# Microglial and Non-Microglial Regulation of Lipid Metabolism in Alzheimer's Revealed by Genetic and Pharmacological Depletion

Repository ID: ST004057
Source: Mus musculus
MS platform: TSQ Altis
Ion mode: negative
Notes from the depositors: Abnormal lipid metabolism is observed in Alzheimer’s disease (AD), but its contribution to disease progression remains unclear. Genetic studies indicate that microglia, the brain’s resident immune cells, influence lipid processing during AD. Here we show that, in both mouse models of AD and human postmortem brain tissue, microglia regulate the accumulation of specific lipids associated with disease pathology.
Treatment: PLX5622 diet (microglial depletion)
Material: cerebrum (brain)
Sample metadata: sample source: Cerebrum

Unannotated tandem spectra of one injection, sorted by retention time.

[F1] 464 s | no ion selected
- 548.503, 82
- 549.167, 76
- 550.371, 750
- 551.409, 102
- 564.444, 999
- 565.550, 380
- 567.333, 77
- 581.418, 77
- 620.255, 47
- 646.833, 27

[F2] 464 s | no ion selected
- 550.497, 270
- 551.461, 290
- 564.512, 999
- 565.403, 273
- 566.586, 139
- 609.417, 68
- 623.087, 168
- 646.368, 121
- 647.505, 159
- 660.917, 67

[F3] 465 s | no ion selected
- 550.553, 556
- 562.673, 38
- 564.460, 999
- 565.406, 457
- 566.583, 58
- 575.517, 60
- 581.333, 70
- 648.668, 126
- 661.667, 92
- 673.250, 49

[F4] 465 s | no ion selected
- 505.167, 75
- 511.168, 124
- 550.470, 999
- 552.417, 60
- 556.251, 57
- 564.482, 610
- 565.475, 45
- 569.250, 44
- 628.500, 37
- 646.502, 184

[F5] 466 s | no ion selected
- 540.419, 241
- 550.476, 893
- 551.534, 330
- 552.750, 53
- 564.419, 999
- 565.502, 264
- 609.254, 131
- 644.667, 195
- 646.484, 516
- 654.500, 175

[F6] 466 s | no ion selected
- 550.458, 906
- 551.457, 71
- 564.512, 999
- 565.704, 90
- 566.443, 295
- 586.583, 141
- 590.417, 40
- 592.750, 147
- 621.750, 32
- 646.635, 190

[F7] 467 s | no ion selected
- 532.333, 108
- 536.417, 76
- 537.167, 46
- 540.250, 55
- 550.414, 579
- 551.596, 232
- 564.372, 999
- 565.424, 162
- 627.334, 92
- 682.584, 64

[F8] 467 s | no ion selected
- 550.332, 426
- 551.698, 98
- 564.421, 999
- 565.584, 126
- 592.584, 71
- 603.083, 89
- 608.917, 108
- 628.500, 71
- 646.612, 145
- 647.500, 76

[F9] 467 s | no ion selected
- 549.628, 392
- 550.381, 999
- 551.417, 95
- 564.557, 600
- 565.597, 267
- 587.168, 70
- 595.333, 65
- 606.670, 117
- 620.421, 101
- 646.522, 65

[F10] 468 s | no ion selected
- 539.167, 84
- 550.458, 728
- 551.519, 368
- 564.504, 999
- 565.650, 88
- 592.917, 208
- 603.420, 64
- 646.750, 104
- 647.555, 127
- 648.750, 34

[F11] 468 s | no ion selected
- 550.556, 839
- 551.567, 216
- 552.750, 120
- 564.485, 999
- 565.484, 90
- 567.250, 59
- 646.603, 285
- 655.417, 195
- 668.583, 177
- 673.584, 123

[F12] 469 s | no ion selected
- 550.478, 589
- 551.506, 42
- 564.395, 999
- 565.584, 89
- 566.554, 99
- 571.089, 28
- 617.333, 31
- 624.833, 37
- 646.722, 70
- 647.721, 69
